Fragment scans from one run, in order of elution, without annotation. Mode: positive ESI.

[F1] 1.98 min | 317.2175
216.120,100 | 137.130,95 | 250.059,86 | 211.085,79 | 303.086,79 | 210.805,75 | 161.020,73 | 199.178,71 | 185.093,65 | 115.037,62 | 262.115,62 | 315.227,62 | 249.106,60 | 217.206,56 | 317.216,51 | 277.171,33

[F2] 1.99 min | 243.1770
243.179,100 | 204.049,51 | 224.204,50 | 128.986,46 | 142.975,46 | 234.093,44 | 241.115,44 | 184.098,43 | 199.052,43 | 226.969,43 | 102.083,42 | 226.187,41 | 169.192,40 | 165.085,39 | 169.085,39 | 207.054,37 | 115.976,36 | 128.950,34 | 207.140,33 | 222.981,32 | 223.216,32 | 228.064,32 | 185.115,28 | 208.974,28

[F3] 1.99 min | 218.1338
183.099,100 | 200.974,56 | 184.103,49 | 184.017,44 | 148.990,43 | 191.937,42 | 171.133,38 | 170.912,33 | 145.960,32 | 176.999,31 | 171.092,29 | 127.110,28 | 201.002,9

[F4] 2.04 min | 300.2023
137.055,100 | 283.170,30 | 217.121,26 | 268.067,25 | 239.231,24 | 273.115,22 | 103.071,20 | 259.056,20 | 285.281,19 | 263.234,18 | 282.297,18 | 203.050,17 | 227.200,17 | 182.052,15 | 197.088,15 | 215.056,15 | 257.247,15 | 281.242,15 | 256.915,12 | 274.880,10 | 283.834,7 | 137.137,4

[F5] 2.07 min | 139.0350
137.092,100 | 100.025,98 | 119.096,96 | 137.059,94 | 135.045,72 | 122.035,66 | 121.965,55 | 121.030,45

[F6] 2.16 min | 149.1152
129.110,100 | 130.007,80 | 117.042,72 | 110.971,70 | 119.011,19

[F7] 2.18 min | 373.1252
183.157,100 | 251.108,94 | 370.993,89 | 208.957,79 | 233.138,77 | 251.146,71 | 313.163,71 | 357.232,71 | 267.019,70 | 192.934,67 | 302.210,67 | 155.860,64 | 332.153,64 | 357.135,64 | 175.085,62 | 227.074,59 | 313.188,59 | 327.066,58 | 329.092,56 | 371.078,56 | 283.067,53 | 355.107,53 | 357.202,53 | 239.828,52 | 127.045,50 | 371.143,48 | 371.266,48 | 295.190,45 | 355.651,45 | 357.910,42 | 235.084,38 | 288.287,36 | 354.252,18

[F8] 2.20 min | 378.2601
318.226,100 | 199.132,74 | 319.228,72 | 274.913,50 | 289.085,50 | 335.094,43 | 241.081,42 | 180.789,41 | 337.086,41 | 219.067,40 | 320.239,39 | 291.295,37 | 297.146,37 | 99.036,34 | 129.018,34 | 119.081,33 | 318.749,32 | 200.134,31 | 318.188,30 | 253.070,26 | 223.874,25 | 340.283,22 | 315.351,7 | 247.103,6

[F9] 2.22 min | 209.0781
209.074,100 | 193.080,29 | 202.042,28 | 179.032,27 | 121.096,26 | 170.037,26 | 142.072,24 | 180.035,24 | 207.103,24 | 182.009,24 | 144.959,23 | 106.036,22 | 107.077,21 | 190.119,21 | 115.031,20 | 164.077,17 | 177.102,16 | 163.026,10

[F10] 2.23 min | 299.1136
193.136,100 | 193.039,60 | 234.176,35 | 259.053,31 | 253.051,31 | 141.101,30 | 297.180,30 | 206.050,29 | 241.138,29 | 112.993,28 | 115.048,28 | 217.019,27 | 110.978,26 | 133.057,26 | 211.956,26 | 258.258,26 | 158.991,25 | 166.963,25 | 257.247,25 | 167.140,24 | 213.922,24 | 131.042,24 | 187.173,24 | 200.997,24 | 297.134,24 | 145.062,23 | 185.081,23 | 129.099,22 | 223.050,22 | 297.070,22 | 98.973,22 | 263.157,22 | 283.184,22 | 185.006,21 | 191.029,21 | 137.055,21

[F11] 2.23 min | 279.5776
221.071,100 | 235.096,83 | 259.060,69 | 143.003,68 | 239.052,67 | 191.023,64 | 268.072,62 | 118.015,56 | 265.039,56 | 268.311,56 | 185.009,54 | 127.034,53 | 184.106,53 | 208.983,47 | 222.996,46 | 231.068,46 | 232.088,46 | 219.065,42 | 219.158,42 | 240.152,42 | 263.092,38 | 184.074,32 | 272.819,32 | 269.810,22 | 238.047,13 | 268.126,10

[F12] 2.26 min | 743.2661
501.147,100 | 533.097,65 | 476.980,62 | 526.684,55 | 237.010,51 | 502.173,50 | 285.123,47 | 393.132,47 | 394.182,47 | 611.281,46 | 349.017,44 | 395.132,44 | 397.141,44 | 497.017,44 | 342.173,43 | 360.142,43 | 443.057,39 | 575.328,39 | 497.204,38 | 503.150,38 | 564.114,38 | 466.980,36 | 501.321,35 | 609.099,35 | 209.000,33 | 397.250,32 | 411.132,32 | 437.296,31 | 439.062,31 | 703.010,31 | 508.790,29 | 684.934,29 | 398.397,27 | 399.160,23 | 732.098,23 | 741.204,22

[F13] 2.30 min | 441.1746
441.170,100 | 123.043,45 | 335.080,38 | 271.945,35 | 137.079,35 | 439.125,35 | 213.068,32 | 182.046,31 | 303.086,30 | 361.072,30 | 365.038,29 | 360.101,28 | 430.172,28 | 281.098,27 | 327.229,27 | 151.033,26 | 329.190,26 | 345.132,26 | 364.088,26 | 266.135,25 | 289.116,25 | 425.274,25 | 191.064,25 | 333.134,25 | 265.084,22 | 423.098,22 | 300.045,20 | 405.844,17 | 132.106,7

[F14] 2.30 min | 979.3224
501.160,100 | 502.158,24 | 317.084,12 | 317.127,9 | 169.050,8 | 504.191,8 | 194.064,7 | 198.076,7 | 230.950,7 | 818.329,7 | 251.089,7 | 769.646,7 | 209.075,7 | 505.031,7 | 778.049,6 | 923.015,6 | 197.069,6 | 347.131,6 | 471.139,6 | 496.206,6 | 320.140,6 | 548.042,6 | 578.910,6 | 185.076,6 | 251.155,6 | 502.249,6 | 631.166,6 | 523.129,5 | 677.990,5 | 294.053,5 | 976.743,5 | 470.690,5 | 497.189,5 | 597.175,5 | 319.104,5 | 503.173,5

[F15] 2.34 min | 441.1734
441.172,100 | 281.158,16 | 286.260,14 | 274.086,13 | 439.178,12 | 354.132,12 | 398.195,11 | 303.082,11 | 303.110,11 | 316.182,11 | 332.106,11 | 421.846,11 | 253.073,10 | 305.293,10 | 321.858,10 | 384.190,10 | 189.048,10 | 219.017,10 | 351.023,10 | 167.024,10 | 439.194,10 | 219.067,9 | 305.071,9 | 220.043,9 | 396.184,9 | 258.081,9 | 241.134,8 | 259.159,8 | 277.105,8 | 363.075,8 | 310.177,8 | 362.048,8 | 197.116,8 | 282.103,8 | 421.111,8 | 279.286,7

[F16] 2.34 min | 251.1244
251.123,100 | 201.042,18 | 215.117,17 | 144.990,17 | 189.037,16 | 234.109,16 | 134.036,16 | 132.962,15 | 191.067,14 | 245.136,14 | 178.006,13 | 185.052,13 | 249.182,13 | 249.099,13 | 207.020,12 | 213.129,12 | 208.006,11 | 229.063,11 | 154.882,9 | 224.854,5 | 124.118,2

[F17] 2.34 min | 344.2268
327.199,100 | 344.223,80 | 125.059,79 | 328.209,75 | 185.076,71 | 211.070,67 | 283.183,49 | 302.902,44 | 181.086,41 | 132.021,39 | 290.701,38 | 137.069,38 | 243.112,37 | 317.102,36 | 322.258,36 | 301.211,34 | 225.087,34 | 182.221,33 | 133.079,32 | 229.163,32 | 239.083,32 | 112.083,31 | 163.064,31 | 235.096,31 | 328.172,31 | 329.211,31 | 342.199,31 | 197.072,30 | 329.107,30 | 235.075,29 | 269.114,29 | 178.940,28 | 275.884,27 | 311.114,26 | 214.115,23 | 275.108,23

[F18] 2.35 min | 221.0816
137.132,100 | 163.024,98 | 126.035,96 | 160.057,83 | 176.031,80 | 182.970,80 | 168.892,72 | 175.992,67 | 191.015,67 | 201.076,65 | 219.055,65 | 124.026,61 | 174.982,61 | 201.033,59 | 97.040,41 | 201.197,35

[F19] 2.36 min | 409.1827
409.182,100 | 243.072,18 | 393.676,17 | 279.116,16 | 303.121,15 | 165.977,15 | 259.063,14 | 190.062,12 | 369.248,12 | 265.023,12 | 407.212,10 | 367.071,10 | 339.975,10 | 320.107,10 | 407.260,10 | 407.164,9 | 201.146,9 | 389.255,8 | 147.039,7 | 223.112,7 | 398.945,6 | 314.281,5 | 306.850,4 | 403.394,4 | 247.188,3

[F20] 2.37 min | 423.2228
423.217,100 | 421.061,21 | 196.056,19 | 257.004,19 | 338.875,18 | 412.154,18 | 227.281,17 | 226.930,16 | 224.974,16 | 272.047,15 | 361.197,15 | 421.217,15 | 415.218,15 | 278.110,15 | 291.083,14 | 350.155,14 | 283.221,14 | 158.998,13 | 198.104,13 | 340.199,12 | 247.053,12 | 139.036,12 | 378.084,11 | 365.255,11 | 384.249,11 | 182.955,10 | 251.117,10 | 421.703,10 | 293.122,10 | 264.133,9 | 404.245,8 | 346.808,8 | 339.197,7 | 385.217,7 | 367.124,6 | 123.042,4

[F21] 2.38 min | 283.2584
218.064,100 | 191.177,90 | 193.155,79 | 176.184,75 | 136.122,71 | 243.239,70 | 139.036,68 | 149.129,68 | 159.064,68 | 192.186,68 | 210.219,64 | 221.086,57 | 196.067,56 | 165.129,54 | 281.132,54 | 249.150,46 | 240.001,43 | 190.059,41 | 137.123,29 | 159.167,22

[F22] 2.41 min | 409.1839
409.183,100 | 208.118,13 | 374.401,12 | 375.195,12 | 281.148,11 | 167.066,10 | 195.116,10 | 304.196,10 | 324.215,10 | 201.124,10 | 225.036,10 | 197.964,9 | 397.413,9 | 182.065,9 | 233.169,9 | 165.055,9 | 383.037,8 | 79.111,8 | 407.216,8 | 263.060,8 | 265.101,7 | 365.160,7 | 221.012,7 | 390.131,7 | 391.075,7 | 276.148,7 | 177.052,7 | 79.929,6 | 391.106,6 | 407.124,6 | 407.244,6 | 146.996,5 | 280.985,5 | 273.704,5 | 162.067,5 | 245.037,4

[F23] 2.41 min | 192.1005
192.100,100 | 180.784,18 | 137.051,16 | 167.983,16 | 150.086,15 | 99.878,15 | 159.069,15 | 121.089,14 | 149.078,14 | 133.091,13 | 139.057,12 | 144.952,12 | 181.070,12 | 174.085,12 | 130.060,11 | 134.075,11 | 89.886,10 | 149.960,8 | 150.108,5 | 154.838,5 | 175.997,5

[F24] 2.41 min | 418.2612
401.236,100 | 402.240,29 | 405.082,25 | 233.132,21 | 368.086,21 | 114.094,20 | 204.038,20 | 109.059,18 | 305.088,18 | 243.112,17 | 257.134,17 | 248.043,17 | 278.087,16 | 333.057,16 | 339.209,15 | 357.204,15 | 147.044,14 | 177.110,14 | 223.769,14 | 258.138,14 | 295.170,14 | 149.020,14 | 190.114,13 | 363.158,13 | 123.066,12 | 132.023,12 | 359.097,12 | 369.060,12 | 264.981,11 | 249.078,11 | 291.075,11 | 391.063,11 | 316.886,10 | 371.262,10 | 392.718,9 | 416.168,9

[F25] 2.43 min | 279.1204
279.118,100 | 169.088,39 | 185.163,37 | 243.112,34 | 219.111,33 | 249.103,33 | 84.119,31 | 95.047,31 | 159.076,31 | 213.076,31 | 99.038,27 | 103.053,27 | 205.111,27 | 221.075,26 | 244.131,26 | 161.058,25 | 245.224,25 | 163.074,24 | 265.159,24 | 123.112,23 | 261.216,23 | 253.048,22 | 277.102,20 | 261.111,18 | 228.134,17

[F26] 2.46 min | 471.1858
471.186,100 | 469.173,31 | 400.207,31 | 409.395,29 | 285.133,24 | 393.191,24 | 253.133,23 | 233.111,22 | 128.068,21 | 226.151,21 | 296.988,20 | 321.137,20 | 259.074,20 | 298.059,20 | 469.413,19 | 265.107,19 | 468.267,19 | 154.942,18 | 428.131,18 | 266.061,18 | 283.121,18 | 245.087,17 | 437.196,17 | 135.064,17 | 251.095,17 | 284.149,15 | 243.146,14 | 245.963,14 | 312.150,13 | 312.182,12 | 339.073,12 | 303.048,12 | 356.811,12 | 288.061,8 | 469.335,8 | 363.244,7

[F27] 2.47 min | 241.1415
241.141,100 | 105.069,40 | 239.122,40 | 197.089,37 | 225.078,37 | 170.977,36 | 181.092,33 | 180.126,33 | 207.143,31 | 91.052,29 | 116.943,29 | 186.830,29 | 223.103,28 | 141.085,27 | 123.953,26 | 189.092,25 | 152.111,24 | 239.080,24 | 123.077,23 | 199.870,22 | 135.080,21 | 167.143,20 | 160.964,19 | 99.880,17 | 200.974,12 | 197.125,10

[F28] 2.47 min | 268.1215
209.076,100 | 233.129,63 | 137.061,56 | 160.170,53 | 249.075,52 | 146.986,51 | 170.980,51 | 250.028,49 | 97.968,48 | 249.141,47 | 211.085,46 | 231.140,40 | 211.025,38 | 227.029,38 | 175.145,37 | 239.043,36 | 177.158,35 | 238.861,35 | 182.089,21

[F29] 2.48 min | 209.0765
209.077,100 | 167.107,24 | 176.087,22 | 149.095,18 | 109.057,17 | 177.049,16 | 174.987,15 | 166.087,15 | 177.799,15 | 181.909,15 | 123.077,14 | 125.980,14 | 166.123,14 | 163.024,13 | 149.056,13 | 167.063,13 | 168.972,12 | 91.052,12 | 191.073,12 | 207.097,12 | 120.080,11 | 135.052,11 | 153.094,10 | 124.081,10 | 167.032,9 | 169.044,8 | 91.067,7

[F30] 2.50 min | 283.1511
283.150,100 | 265.135,61 | 281.132,40 | 97.099,18 | 249.144,18 | 137.051,16 | 189.124,16 | 221.110,16 | 121.098,15 | 123.121,15 | 163.151,13 | 109.059,13 | 152.069,13 | 119.940,12 | 100.077,12 | 117.065,12 | 205.114,12 | 122.066,12 | 267.208,11 | 143.015,11 | 163.001,10 | 177.990,8 | 281.102,8 | 196.212,8 | 152.047,6 | 103.002,6 | 237.072,5 | 100.910,4 | 159.076,3

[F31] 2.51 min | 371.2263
133.082,100 | 324.079,87 | 131.067,75 | 326.176,74 | 241.078,56 | 352.128,56 | 369.191,56 | 106.071,53 | 259.127,53 | 311.110,53 | 177.109,51 | 299.308,51 | 188.075,50 | 348.946,50 | 369.295,49 | 155.041,47 | 221.134,47 | 369.121,44 | 241.127,42 | 352.300,42 | 302.989,25

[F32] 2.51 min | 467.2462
467.246,100 | 243.091,24 | 450.705,23 | 109.107,21 | 181.231,21 | 450.034,21 | 330.006,20 | 172.101,19 | 269.127,18 | 284.149,17 | 198.110,16 | 382.959,15 | 447.412,15 | 191.056,15 | 234.081,15 | 207.106,14 | 256.271,14 | 265.146,14 | 136.071,14 | 267.159,13 | 353.144,13 | 461.727,12 | 339.194,11 | 159.923,11 | 287.156,10 | 207.060,10 | 324.061,9 | 355.077,9 | 351.195,8 | 409.935,7 | 242.096,6

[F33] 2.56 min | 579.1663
579.167,100 | 407.160,42 | 168.057,38 | 577.221,34 | 181.046,33 | 237.102,32 | 129.853,31 | 206.971,31 | 487.158,29 | 565.349,29 | 123.040,29 | 199.046,29 | 159.971,28 | 355.028,28 | 270.091,27 | 468.185,27 | 501.304,27 | 253.130,26 | 367.068,25 | 389.459,25 | 574.251,25 | 484.143,24 | 577.288,24 | 461.142,23 | 467.243,23 | 460.129,23 | 496.539,22 | 457.674,21 | 343.094,20 | 323.148,19 | 549.240,19 | 270.114,19 | 310.128,19 | 321.102,19 | 321.134,19 | 189.116,18

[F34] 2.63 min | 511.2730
511.268,100 | 313.156,34 | 212.072,32 | 267.151,31 | 297.087,28 | 315.114,28 | 509.122,28 | 311.163,27 | 509.320,27 | 236.159,27 | 238.035,26 | 346.130,26 | 370.074,26 | 385.077,26 | 304.202,25 | 226.061,25 | 167.071,24 | 494.209,24 | 163.069,24 | 204.075,23 | 281.138,22 | 329.099,22 | 345.068,22 | 345.982,22 | 191.067,22 | 242.148,22 | 194.113,21 | 265.107,21 | 151.072,21 | 179.065,21 | 283.147,21 | 193.078,20 | 349.143,20 | 182.049,20 | 395.950,20 | 429.152,20

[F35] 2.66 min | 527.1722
317.083,100 | 332.161,96 | 258.100,94 | 307.125,84 | 281.128,83 | 151.092,80 | 454.189,77 | 329.110,74 | 151.072,70 | 312.132,70 | 199.012,69 | 225.076,67 | 524.207,67 | 267.120,66 | 267.165,64 | 295.160,64 | 343.263,64 | 268.122,63 | 284.148,61 | 325.029,61 | 467.161,61 | 225.111,60 | 297.187,57 | 120.075,56 | 423.040,56 | 283.158,54 | 297.108,54 | 424.171,54 | 436.169,54 | 520.646,54 | 325.108,53 | 185.036,51 | 284.082,51 | 451.238,51 | 241.090,49 | 317.138,49

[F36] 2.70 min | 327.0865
175.036,100 | 327.082,94 | 251.127,52 | 325.160,52 | 176.036,51 | 205.060,46 | 285.282,44 | 133.082,39 | 282.210,38 | 272.139,36 | 123.044,36 | 119.048,34 | 309.074,34 | 191.064,33 | 223.055,33 | 285.170,31 | 290.175,31 | 323.223,30 | 190.094,30 | 238.047,30 | 191.106,29 | 236.031,29 | 263.073,29 | 197.114,28 | 254.071,27 | 147.041,26 | 226.960,26 | 252.074,26 | 297.098,26 | 299.082,24 | 215.068,24 | 265.133,24 | 265.253,24 | 286.273,24 | 289.975,23 | 288.105,23

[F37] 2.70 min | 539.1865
539.193,100 | 537.264,38 | 469.870,30 | 207.108,25 | 309.125,25 | 520.505,25 | 147.037,23 | 131.042,22 | 375.006,22 | 507.489,22 | 279.067,21 | 362.165,21 | 498.487,21 | 317.014,20 | 366.176,20 | 519.298,20 | 255.867,19 | 222.797,19 | 137.060,19 | 194.119,18 | 205.050,18 | 313.089,18 | 365.057,18 | 481.183,18 | 180.073,18 | 181.057,18 | 376.147,18 | 282.134,17 | 294.002,17 | 280.078,16 | 305.140,16 | 330.969,16 | 121.039,16 | 223.029,16 | 247.094,16 | 251.124,16

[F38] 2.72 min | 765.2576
765.255,100 | 739.034,21 | 608.338,19 | 345.065,18 | 686.696,18 | 693.120,18 | 280.115,17 | 595.148,17 | 684.232,17 | 262.038,16 | 540.146,16 | 682.229,16 | 234.115,16 | 429.437,16 | 440.139,16 | 517.142,16 | 601.193,16 | 762.270,16 | 606.244,16 | 129.942,15 | 432.987,15 | 557.134,15 | 249.120,15 | 343.094,15 | 559.167,15 | 682.754,15 | 267.129,15 | 449.186,15 | 563.169,15 | 729.231,15 | 310.121,14 | 732.173,14 | 266.113,14 | 593.213,14 | 686.639,14 | 373.181,14

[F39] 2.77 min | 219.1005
219.099,100 | 157.062,20 | 174.064,17 | 201.087,17 | 217.105,17 | 191.101,16 | 141.067,13 | 118.032,13 | 129.079,13 | 145.065,13 | 159.084,12 | 131.044,12 | 142.069,12 | 115.052,11 | 158.084,11 | 200.072,11 | 201.109,10 | 158.065,10 | 133.098,10 | 128.059,10 | 163.105,10 | 116.059,9 | 160.052,9 | 170.068,9 | 189.089,9 | 217.039,9 | 159.986,8 | 159.039,8 | 146.073,8 | 169.065,8 | 190.094,7 | 201.965,7 | 103.067,7 | 160.856,7 | 202.764,7 | 130.007,6

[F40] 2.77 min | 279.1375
279.136,100 | 225.090,62 | 143.001,53 | 230.116,49 | 258.071,44 | 132.012,43 | 193.166,43 | 129.069,42 | 134.022,42 | 277.114,41 | 148.108,40 | 234.093,40 | 181.043,39 | 222.117,38 | 155.066,37 | 182.086,37 | 233.120,37 | 241.000,37 | 185.096,36 | 176.945,34 | 221.074,34 | 224.028,34 | 267.087,34 | 219.014,33 | 215.900,32 | 238.090,32 | 228.079,32 | 217.104,31 | 192.097,30 | 201.050,30 | 219.102,28 | 263.121,27 | 211.070,27 | 268.090,27 | 237.087,22 | 259.146,21

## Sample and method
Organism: Homo sapiens
Instrument: maXis
Sample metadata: clinical group: healthy; method: electrospray ionization (positive), C18 reverse phase, maXis Impact; extract: ethanol-water (1:1); material: skin swab
Project: 3D molecular analysis of skin surface -man -Woman. MS/MS Data
Repository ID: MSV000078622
